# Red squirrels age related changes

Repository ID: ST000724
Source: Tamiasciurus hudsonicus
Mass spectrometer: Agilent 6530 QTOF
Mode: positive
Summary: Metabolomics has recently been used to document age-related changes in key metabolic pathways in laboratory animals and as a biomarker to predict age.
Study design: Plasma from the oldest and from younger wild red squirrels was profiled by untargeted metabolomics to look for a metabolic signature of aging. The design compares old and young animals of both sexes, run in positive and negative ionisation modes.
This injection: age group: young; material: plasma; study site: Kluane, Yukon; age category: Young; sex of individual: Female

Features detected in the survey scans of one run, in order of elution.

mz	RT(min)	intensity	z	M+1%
293.209	21.57	1.5e4	1	17
253.214	21.57	3.5e3	-	-
140.961	21.57	3.0e3	-	-
349.235	21.58	7.0e3	1	25
325.236	21.58	3.2e3	-	-
385.343	21.58	3.0e3	1	36
271.227	21.58	2.6e3	-	-
347.221	21.59	9.0e3	1	25
375.249	21.59	2.6e3	1	38
455.315	21.59	1.1e4	-	-
433.329	21.59	5.0e3	1	37
443.262	21.60	1.0e4	1	24
317.209	21.61	1.3e4	1	20
140.994	21.61	5.2e3	-	-
513.355	21.62	6.2e3	-	-
301.216	21.63	8.9e3	1	27
579.421	21.64	3.2e3	1	34
253.632	21.64	7.1e3	2	32
263.199	21.64	3.6e3	1	22
368.352	21.64	3.5e3	-	-
343.225	21.65	8.3e3	1	24
357.261	21.65	7.9e3	1	22
253.631	21.65	7.2e3	2	32
287.237	21.65	3.4e3	1	33
304.241	21.65	2.3e3	-	-
496.317	21.65	2.3e3	-	-
440.316	21.66	7.0e3	1	31
140.990	21.66	5.3e3	-	-
462.297	21.66	3.2e3	-	-
503.335	21.67	6.6e3	-	-
142.982	21.67	2.9e3	-	-
341.210	21.69	8.7e3	-	-
325.216	21.70	7.5e3	-	-
282.278	21.70	5.1e3	-	-
255.232	21.70	4.0e3	-	-
399.243	21.70	2.9e3	-	-
285.224	21.70	2.6e3	1	30
309.240	21.71	7.5e3	1	24
330.264	21.71	7.1e3	-	-
327.248	21.71	3.7e3	-	-
